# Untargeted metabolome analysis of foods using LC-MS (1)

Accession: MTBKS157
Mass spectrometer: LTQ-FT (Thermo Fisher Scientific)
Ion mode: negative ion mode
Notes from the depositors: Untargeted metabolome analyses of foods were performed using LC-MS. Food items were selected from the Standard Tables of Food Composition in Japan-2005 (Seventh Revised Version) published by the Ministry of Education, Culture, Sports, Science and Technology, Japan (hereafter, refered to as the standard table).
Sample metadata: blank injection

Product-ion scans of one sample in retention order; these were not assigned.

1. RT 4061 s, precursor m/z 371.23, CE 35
       m/e       Int.
---------------------
    243.10          2
    277.10          2
    283.24          3
    297.35          3
    311.13          5
    313.11          5
    326.95         10
    327.59          5
    335.21         12
    336.20          2
    337.24          4
    353.31        100
    355.28         13
    370.90          3

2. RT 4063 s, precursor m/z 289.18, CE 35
       m/e       Int.
---------------------
    271.20        100
    273.16          4

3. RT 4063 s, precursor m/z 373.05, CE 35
       m/e       Int.
---------------------
    327.23          3
    329.26          2
    337.28          3
    354.41          8
    355.33         20
    357.15        100

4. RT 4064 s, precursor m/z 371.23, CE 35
       m/e       Int.
---------------------
    171.07          3
    233.37          5
    242.98          3
    244.85          4
    283.54          6
    324.03          3
    325.30         10
    328.19          4
    335.50         16
    353.30        100

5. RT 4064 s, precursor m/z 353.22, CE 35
       m/e       Int.
---------------------
    259.25          6
    281.16          3
    306.97          3
    309.26          7
    315.19          3
    317.26          8
    319.39          3
    325.69          5
    335.27        100
    335.95          2
    337.28         12

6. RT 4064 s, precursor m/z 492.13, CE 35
       m/e       Int.
---------------------
    432.14          2
    445.49         15
    446.36          9
    454.16         39
    455.17         10
    456.22        100
    457.25          2
    473.96          2
    474.90          3
    492.00          3

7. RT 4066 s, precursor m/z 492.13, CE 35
       m/e       Int.
---------------------
    401.26          3
    445.44         11
    446.32         11
    448.20         11
    454.21         52
    455.27         20
    456.22        100
    457.19          4
    474.06          3
    474.73          2

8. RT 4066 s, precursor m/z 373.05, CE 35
       m/e       Int.
---------------------
    273.25          3
    327.24          5
    354.40         11
    355.34         21
    356.54          3
    357.16        100

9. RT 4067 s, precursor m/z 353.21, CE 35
       m/e       Int.
---------------------
    241.30          3
    243.20          5
    259.29          7
    282.19          3
    284.92          3
    292.48          2
    306.67          5
    309.16         10
    311.49          2
    316.00          4
    317.25          7
    335.25        100
    336.18          3
    337.28         11

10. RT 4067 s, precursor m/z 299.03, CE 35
       m/e       Int.
---------------------
    208.93          2
    237.26          5
    239.10          3
    253.64          4
    254.62          4
    255.25         12
    262.06          2
    263.12          7
    263.89          3
    281.18         36
    283.03        100
    284.04          5

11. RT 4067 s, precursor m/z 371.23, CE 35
       m/e       Int.
---------------------
    173.05          3
    233.19          4
    240.97          3
    243.21          5
    285.40          2
    325.14          5
    327.24          7
    335.11         10
    339.16          7
    353.22        100
    355.39          6

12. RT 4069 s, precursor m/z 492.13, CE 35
       m/e       Int.
---------------------
    400.01          2
    445.47          9
    446.73          9
    454.23         33
    455.24         17
    456.25        100
    457.29          3
    473.52          4
    474.28          7

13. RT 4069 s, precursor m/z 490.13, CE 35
       m/e       Int.
---------------------
    398.78          3
    443.69          6
    444.91          2
    445.89          5
    452.29          5
    453.23          2
    454.22        100
    455.24          4
    472.39          5

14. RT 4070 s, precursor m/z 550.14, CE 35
       m/e       Int.
---------------------
    201.84         10
    204.06         13
    219.86         13
    221.90         48
    423.19          8
    454.19         14
    455.29         17
    456.31        100
    498.10          9
    514.21         17
    515.24         21
    516.19         41
    533.15          8
    534.02         15

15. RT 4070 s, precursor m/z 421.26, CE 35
       m/e       Int.
---------------------
    257.32         25
    280.21         18
    325.41         77
    339.42         50
    341.30         28
    349.21         20
    357.34         97
    374.68         47
    375.31         80
    376.92         56
    385.09         17
    386.12        100
    403.24         72
    405.25         34

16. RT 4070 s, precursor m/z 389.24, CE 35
       m/e       Int.
---------------------
    275.38          6
    293.12          6
    300.94          7
    321.06          6
    335.25          7
    343.23         28
    345.10         12
    346.12          7
    346.97          7
    353.36          9
    355.43          6
    361.22          7
    370.55          9
    371.26        100

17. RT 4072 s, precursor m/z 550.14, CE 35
       m/e       Int.
---------------------
    201.76         27
    219.82         83
    308.09          6
    370.04          7
    405.86          4
    454.32        100
    460.20          7
    462.16         10
    495.22          5
    503.94         16
    512.05         11
    514.06         73
    532.26         12
    533.06          7

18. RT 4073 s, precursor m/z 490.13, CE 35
       m/e       Int.
---------------------
    394.55          3
    418.91          2
    445.79          3
    452.19          4
    454.32        100
    455.10          4

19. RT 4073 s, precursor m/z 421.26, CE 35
       m/e       Int.
---------------------
    173.06          6
    209.02          8
    291.29          8
    301.08          8
    325.09         16
    339.24          8
    357.45         92
    375.20         58
    377.10         15
    384.32         30
    385.22         10
    386.26         30
    403.26        100
    406.18         31

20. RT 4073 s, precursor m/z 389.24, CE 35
       m/e       Int.
---------------------
    157.01          6
    215.08          8
    219.15          8
    265.42          9
    275.22         30
    289.29          7
    329.07          6
    343.23         26
    345.06         19
    346.51         18
    353.20         14
    355.36          6
    371.23        100
    372.17         19

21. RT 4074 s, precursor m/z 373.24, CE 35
       m/e       Int.
---------------------
    269.12          3
    270.95          3
    305.11          4
    311.20          3
    313.10          3
    327.37         11
    329.11          5
    337.32         12
    355.26         67
    357.09        100

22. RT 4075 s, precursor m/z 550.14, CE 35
       m/e       Int.
---------------------
    166.71          5
    201.92         21
    202.76          6
    219.88         66
    235.71          5
    337.81          4
    454.31        100
    460.31          8
    475.24          4
    476.13          4
    503.98          8
    505.31         10
    514.17         96
    531.90          7

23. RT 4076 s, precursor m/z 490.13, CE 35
       m/e       Int.
---------------------
    272.10          2
    343.03          3
    381.26          5
    391.05          3
    399.52          7
    433.76          2
    443.55          4
    444.88          6
    452.05          9
    454.35        100
    455.34          3
    471.27          7
    475.28          4
    480.83          9

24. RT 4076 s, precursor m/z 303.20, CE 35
       m/e       Int.
---------------------
    223.04          3
    285.26        100

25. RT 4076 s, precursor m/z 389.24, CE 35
       m/e       Int.
---------------------
    261.11         17
    273.24          7
    275.10         10
    279.35          8
    289.27          8
    327.22          9
    343.20         24
    344.89         17
    351.77         10
    353.25         19
    370.56         31
    371.30        100
    372.48         12
    373.44         18

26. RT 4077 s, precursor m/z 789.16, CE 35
       m/e       Int.
---------------------
    416.28         25
    417.18         19
    438.20         23
    456.34         26
    468.25         36
    575.14         24
    614.55         37
    701.37        100
    702.60         31
    716.22         19
    743.33         28
    750.57         42
    753.99         17
    781.37         22

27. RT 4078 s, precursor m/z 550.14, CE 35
       m/e       Int.
---------------------
    201.82         28
    219.92         78
    414.38          8
    421.62         10
    454.19        100
    460.23          8
    462.15         10
    488.21         10
    503.81         14
    512.02         15
    514.17         91
    521.54          7
    532.03          8
    548.61          8

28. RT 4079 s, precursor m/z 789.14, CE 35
       m/e       Int.
---------------------
    370.97         21
    441.91          8
    457.23         12
    682.86         11
    701.48        100
    702.53         32
    743.32         12
    744.68         12
    750.74         38
    754.37         13
    757.16         27
    759.39         23
    771.05         29
    774.15         12

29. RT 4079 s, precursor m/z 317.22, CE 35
       m/e       Int.
---------------------
    255.26          3
    273.20          4
    299.21        100

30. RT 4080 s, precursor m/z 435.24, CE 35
       m/e       Int.
---------------------
    168.92         12
    249.60         10
    335.38         24
    371.27         43
    389.02         75
    390.00          9
    393.91         16
    399.35         24
    400.15         95
    407.57         13
    415.84         11
    417.15        100
    418.44         13
    420.04         12

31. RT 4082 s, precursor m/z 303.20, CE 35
       m/e       Int.
---------------------
    285.23        100
    287.28          4

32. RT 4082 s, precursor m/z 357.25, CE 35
       m/e       Int.
---------------------
    229.24          3
    271.43          3
    285.35          6
    295.22          3
    301.08          3
    311.04          9
    313.17          9
    321.22          5
    322.32          4
    323.35         14
    339.27        100
    340.29          3
    341.35         11
    342.32          4

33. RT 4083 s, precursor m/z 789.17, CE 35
       m/e       Int.
---------------------
    283.77         18
    457.30         30
    601.43         14
    654.38         18
    697.44         21
    698.68         22
    701.33        100
    702.72         19
    704.67         21
    720.57         13
    745.57         24
    750.70         13
    770.88         62
    775.44         14

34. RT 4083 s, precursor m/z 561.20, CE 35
       m/e       Int.
---------------------
    212.89         38
    413.56         30
    429.96         59
    447.03         56
    453.29         56
    454.03         36
    485.06         30
    507.22         37
    515.13        100
    515.98         47
    525.45         89
    526.45         38
    537.77         48
    543.27         92

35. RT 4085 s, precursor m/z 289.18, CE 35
       m/e       Int.
---------------------
    271.26        100
    273.06          3

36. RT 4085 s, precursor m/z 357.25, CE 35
       m/e       Int.
---------------------
    229.32          2
    243.10          3
    245.42          2
    269.37          3
    295.32          2
    299.28          3
    311.00          7
    311.78          5
    321.01          3
    323.23          3
    339.26        100
    340.23          3
    341.21         19

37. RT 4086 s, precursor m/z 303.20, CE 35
       m/e       Int.
---------------------
    285.21        100
    287.23          4

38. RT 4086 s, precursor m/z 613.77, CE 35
       m/e       Int.
---------------------
    414.34         19
    511.59         21
    513.35         33
    518.42         51
    533.03         26
    549.47         31
    557.16         70
    567.46         73
    569.44         29
    571.02         24
    577.42         27
    578.15         21
    595.19        100
    596.14         32

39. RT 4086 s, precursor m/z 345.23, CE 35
       m/e       Int.
---------------------
    171.05          3
    211.29          2
    225.18          4
    227.18          9
    251.45          3
    260.06          3
    267.15          4
    281.11          4
    283.35          6
    287.05          3
    301.13         10
    309.22         13
    311.24          7
    327.23        100

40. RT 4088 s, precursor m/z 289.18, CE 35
       m/e       Int.
---------------------
    271.20        100
    273.31          2

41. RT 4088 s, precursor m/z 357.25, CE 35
       m/e       Int.
---------------------
    187.11          2
    271.31          2
    283.26          3
    299.35          2
    303.21          2
    311.26          7
    313.40          2
    321.26          6
    323.34          7
    325.25          2
    339.25        100
    340.03          4
    341.30         12

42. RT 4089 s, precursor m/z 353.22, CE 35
       m/e       Int.
---------------------
    259.37          5
    307.23          3
    309.34          8
    317.26         12
    335.23        100
    336.47          6
    337.33          9

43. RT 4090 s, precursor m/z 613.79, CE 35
       m/e       Int.
---------------------
    333.07          9
    343.47          8
    478.56         12
    486.35          9
    512.70          9
    523.92         13
    525.14          9
    552.38         13
    567.12        100
    569.86         14
    575.77         18
    577.33          9
    578.03         11
    595.03         18

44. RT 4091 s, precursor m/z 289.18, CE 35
       m/e       Int.
---------------------
    271.18        100
    273.31          3

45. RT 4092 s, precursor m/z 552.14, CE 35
       m/e       Int.
---------------------
    203.73         18
    219.82         17
    221.93         89
    452.39         12
    454.25         38
    455.42         26
    456.33        100
    460.04         15
    498.07         14
    514.23         32
    516.15         94
    521.43         14
    533.70         31
    534.35         30

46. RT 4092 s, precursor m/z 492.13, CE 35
       m/e       Int.
---------------------
    388.68          3
    445.45         18
    446.26          8
    447.99          3
    454.15         57
    455.18         26
    456.24        100
    457.24          5
    473.60          8
    474.39          3

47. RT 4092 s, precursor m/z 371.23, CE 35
       m/e       Int.
---------------------
    185.05          2
    229.00          3
    241.09          3
    271.12          2
    282.98          2
    287.36          2
    297.29          3
    309.45          3
    325.18          5
    327.10          4
    335.20          9
    336.23          4
    353.29        100
    355.33          4

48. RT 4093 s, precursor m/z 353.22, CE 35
       m/e       Int.
---------------------
    184.20          2
    241.09          3
    259.28         12
    281.18          2
    307.04          3
    308.97          3
    309.73          3
    315.71          7
    317.16          8
    318.13          3
    335.27        100
    336.14          3
    337.32         16
    353.57          3

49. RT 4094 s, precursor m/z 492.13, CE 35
       m/e       Int.
---------------------
    146.22          3
    405.93          2
    445.40         12
    446.26          4
    454.19         32
    455.29         14
    456.21        100
    457.23          6
    473.73          5
    474.40          3
    476.96          4
    483.22          2

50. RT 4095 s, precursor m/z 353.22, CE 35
       m/e       Int.
---------------------
    198.01          3
    229.21          2
    257.13          6
    259.29         10
    307.16          2
    309.22         10
    315.12          3
    315.99          6
    317.10          8
    318.11          2
    335.25        100
    337.32         17

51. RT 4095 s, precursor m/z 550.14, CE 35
       m/e       Int.
---------------------
    162.93         10
    202.00         14
    203.91         12
    219.92         22
    221.78         62
    454.28         18
    455.12         12
    456.34        100
    505.75          9
    506.90         10
    514.20         43
    515.44         27
    516.11         75
    534.03         20

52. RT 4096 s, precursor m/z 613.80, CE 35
       m/e       Int.
---------------------
    332.01         36
    371.30         51
    375.22         48
    426.07         36
    427.03         41
    503.21         38
    533.41         47
    545.14        100
    567.00         93
    577.13         67
    578.34         42
    595.58         49
    599.53         27
    613.76         27

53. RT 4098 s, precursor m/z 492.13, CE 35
       m/e       Int.
---------------------
    389.20          2
    407.03          2
    417.33          2
    445.37         12
    446.29          4
    448.23          7
    453.31          4
    454.23         36
    455.15          5
    456.23        100
    474.14          6

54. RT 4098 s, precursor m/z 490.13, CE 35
       m/e       Int.
---------------------
    343.12          2
    452.09          5
    454.22        100
    472.24          9

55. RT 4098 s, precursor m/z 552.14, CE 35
       m/e       Int.
---------------------
    201.76         16
    203.96         29
    219.94         29
    220.78          9
    221.90         77
    455.26         17
    456.30         88
    483.85          9
    506.41         10
    514.10         46
    515.31         18
    516.18        100
    533.45         17
    551.80          9

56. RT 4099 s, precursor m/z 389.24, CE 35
       m/e       Int.
---------------------
    247.15         11
    261.25         12
    272.11          7
    275.43          8
    285.48          7
    315.27          6
    330.57          6
    342.85         10
    343.46         17
    345.11         14
    353.43         15
    371.25        100
    372.23         11
    373.34          7

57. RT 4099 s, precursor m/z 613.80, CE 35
       m/e       Int.
---------------------
    267.32         21
    282.00         18
    398.08         23
    454.17         20
    525.46         36
    545.03         22
    550.77         32
    554.15         40
    560.15         17
    567.03        100
    577.89         29
    582.91         23
    595.99         88
    598.57         28

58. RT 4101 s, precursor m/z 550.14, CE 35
       m/e       Int.
---------------------
    201.75         25
    219.91         68
    228.50          5
    454.23        100
    460.45          7
    478.24         13
    487.23          6
    496.51         10
    503.94          6
    514.14         72
    528.58         11
    531.77         15
    532.51          8
    542.06          5

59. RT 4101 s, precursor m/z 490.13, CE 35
       m/e       Int.
---------------------
    342.98          3
    443.86          4
    452.24          5
    454.29        100
    455.31          4

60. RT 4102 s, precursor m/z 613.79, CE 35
       m/e       Int.
---------------------
    331.04         19
    440.03         35
    469.48         15
    505.60         14
    517.63         13
    529.07         22
    546.20         31
    549.43         13
    567.46         80
    571.19         19
    576.99         27
    578.09         41
    595.29        100
    596.28         18

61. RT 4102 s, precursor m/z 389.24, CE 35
       m/e       Int.
---------------------
    145.30          6
    153.10          7
    232.93          9
    275.02         16
    289.38          6
    293.19         10
    315.15         13
    335.25          8
    343.03         21
    345.30         12
    346.07          6
    353.36          6
    370.97        100
    371.72         28

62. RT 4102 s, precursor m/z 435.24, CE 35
       m/e       Int.
---------------------
    164.85         16
    181.19         21
    286.97         18
    321.36         19
    339.36         21
    353.26         19
    391.27         26
    397.09         16
    398.17         23
    399.26         37
    400.11        100
    416.93         59
    418.00         38
    418.98         12

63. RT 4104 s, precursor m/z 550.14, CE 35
       m/e       Int.
---------------------
    201.84         15
    219.91         51
    439.31          5
    454.28        100
    459.44          5
    461.10          4
    496.00          5
    503.92         11
    513.48          9
    514.11         51
    521.77          6
    532.36         18
    533.33         12
    541.23          6

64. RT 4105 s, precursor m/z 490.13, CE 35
       m/e       Int.
---------------------
    454.22        100
    455.18          5
    471.73          2
    472.40          5

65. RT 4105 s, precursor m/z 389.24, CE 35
       m/e       Int.
---------------------
    243.22         11
    247.27          9
    261.31          8
    303.30          5
    331.23          9
    335.46          5
    337.26          6
    343.12         31
    345.04         12
    353.47          8
    357.12          7
    361.25          5
    371.15        100
    372.38         13

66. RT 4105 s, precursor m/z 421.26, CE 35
       m/e       Int.
---------------------
    256.22         10
    291.08         17
    325.36         76
    329.20         14
    339.25         18
    357.38         99
    375.12         28
    377.55         30
    385.29         33
    386.01         34
    392.21         11
    403.11        100
    404.95         16
    410.86         11

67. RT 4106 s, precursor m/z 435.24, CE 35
       m/e       Int.
---------------------
    217.99         11
    244.22         12
    277.49         27
    286.80         13
    309.02         11
    339.48         28
    371.42         16
    389.09         33
    391.33         11
    399.46        100
    400.23         24
    417.13         88
    419.12         36
    425.90         15

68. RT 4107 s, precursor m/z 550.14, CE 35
       m/e       Int.
---------------------
    201.94          7
    219.87         70
    454.28        100
    460.32         14
    460.94         10
    490.48          3
    504.09          9
    505.15          4
    512.13          4
    514.15         71
    520.46          4
    522.71          6
    531.36          3
    531.96          7

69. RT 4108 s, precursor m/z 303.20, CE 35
       m/e       Int.
---------------------
    267.17          2
    285.24        100

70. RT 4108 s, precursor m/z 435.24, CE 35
       m/e       Int.
---------------------
    277.25          9
    286.00          7
    321.36         20
    351.31         20
    353.45         25
    367.19         14
    368.13          9
    370.88         15
    377.00          8
    389.09         54
    391.45         17
    399.48         39
    400.21        100
    417.14         43

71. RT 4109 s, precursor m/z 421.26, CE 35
       m/e       Int.
---------------------
    129.22         17
    227.15         23
    311.44         13
    325.18         28
    339.27         45
    348.10         14
    349.54         35
    352.89         51
    357.45         72
    377.21         16
    386.25         92
    388.98         14
    403.18        100
    412.13         12

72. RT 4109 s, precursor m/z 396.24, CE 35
       m/e       Int.
---------------------
    182.10         14
    334.34          2
    336.27        100
    350.22          3
    352.35          3
    358.33          2
    360.14          6
    369.29          3
    377.95          9

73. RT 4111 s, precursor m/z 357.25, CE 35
       m/e       Int.
---------------------
    213.06          4
    257.18          2
    271.16          5
    285.22          3
    287.44          2
    297.21          4
    311.15          8
    313.54          3
    321.26          4
    323.21          6
    339.32        100
    340.33          3
    341.19         24
    342.05          5

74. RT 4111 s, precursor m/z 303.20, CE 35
       m/e       Int.
---------------------
    285.24        100
    287.11          4

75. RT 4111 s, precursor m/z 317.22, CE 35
       m/e       Int.
---------------------
    255.17          3
    283.25          3
    299.21        100

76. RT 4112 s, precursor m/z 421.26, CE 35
       m/e       Int.
---------------------
    254.06         16
    315.42         12
    325.27         36
    341.31         21
    357.32        100
    359.33         11
    375.07         56
    377.04         58
    383.25         11
    385.42         22
    386.12         31
    403.38         36
    404.31         10
    411.70         30

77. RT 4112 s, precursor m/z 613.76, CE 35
       m/e       Int.
---------------------
    388.00         21
    393.01         19
    463.99         21
    487.37         20
    554.19         21
    567.17         40
    567.99         43
    569.97         25
    577.45         23
    583.51         36
    594.39         37
    596.38        100
    604.40         20
    613.89         45

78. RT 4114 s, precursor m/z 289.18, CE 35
       m/e       Int.
---------------------
    271.19        100
    273.16          3

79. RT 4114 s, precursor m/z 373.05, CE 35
       m/e       Int.
---------------------
    327.17          3
    337.28          2
    354.31          6
    355.30         17
    357.06        100

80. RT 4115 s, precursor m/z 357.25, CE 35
       m/e       Int.
---------------------
    185.00          2
    243.18          2
    261.01          2
    263.12          2
    267.02          5
    271.21          5
    299.08          3
    310.97          8
    313.34          3
    321.35          3
    323.36          4
    339.27        100
    341.07         27
    342.08          3

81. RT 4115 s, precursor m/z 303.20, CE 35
       m/e       Int.
---------------------
    285.27        100
    287.36          4

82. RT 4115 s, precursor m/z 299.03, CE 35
       m/e       Int.
---------------------
    208.95          3
    237.10          4
    253.23          3
    254.29          2
    255.25          3
    263.09          4
    280.22          3
    281.24         13
    283.00        100
    284.06          4

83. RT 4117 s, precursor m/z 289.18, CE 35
       m/e       Int.
---------------------
    271.22        100
    273.23          3

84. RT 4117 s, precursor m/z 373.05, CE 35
       m/e       Int.
---------------------
    327.15          3
    354.50          4
    355.44         12
    357.15        100

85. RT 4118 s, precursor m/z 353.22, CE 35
       m/e       Int.
---------------------
    185.11          3
    229.25          3
    241.24          2
    257.30          3
    259.26          7
    280.83          3
    282.90          3
    285.26          6
    309.23         12
    314.99          3
    317.27          5
    335.26        100
    335.98          3
    337.30         18

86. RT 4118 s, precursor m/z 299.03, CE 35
       m/e       Int.
---------------------
    209.06          3
    237.27          3
    254.36          3
    255.25          6
    262.94          2
    281.30         17
    283.00        100

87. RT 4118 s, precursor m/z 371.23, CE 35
       m/e       Int.
---------------------
    237.23          2
    243.18          3
    299.29          3
    309.25         10
    311.46          2
    313.19          3
    325.20          5
    327.19         10
    334.22          3
    335.30         10
    339.30          2
    349.83          4
    353.29        100
    355.38          4

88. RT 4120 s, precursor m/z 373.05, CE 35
       m/e       Int.
---------------------
    337.05          4
    354.32          6
    355.36         11
    357.06        100

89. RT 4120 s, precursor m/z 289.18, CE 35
       m/e       Int.
---------------------
    271.21        100
    273.25          3

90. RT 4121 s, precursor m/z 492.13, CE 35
       m/e       Int.
---------------------
    309.97          2
    401.61          2
    407.00          4
    424.11          2
    445.50         21
    446.26          8
    454.23         51
    455.33         14
    456.31        100
    457.20          2
    473.88          7
    477.04          3
    482.47          3

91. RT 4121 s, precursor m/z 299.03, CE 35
       m/e       Int.
---------------------
    209.02          3
    239.25          3
    253.25          3
    254.55          3
    255.33          7
    262.86          3
    264.06          2
    280.30          3
    281.28         16
    283.03        100
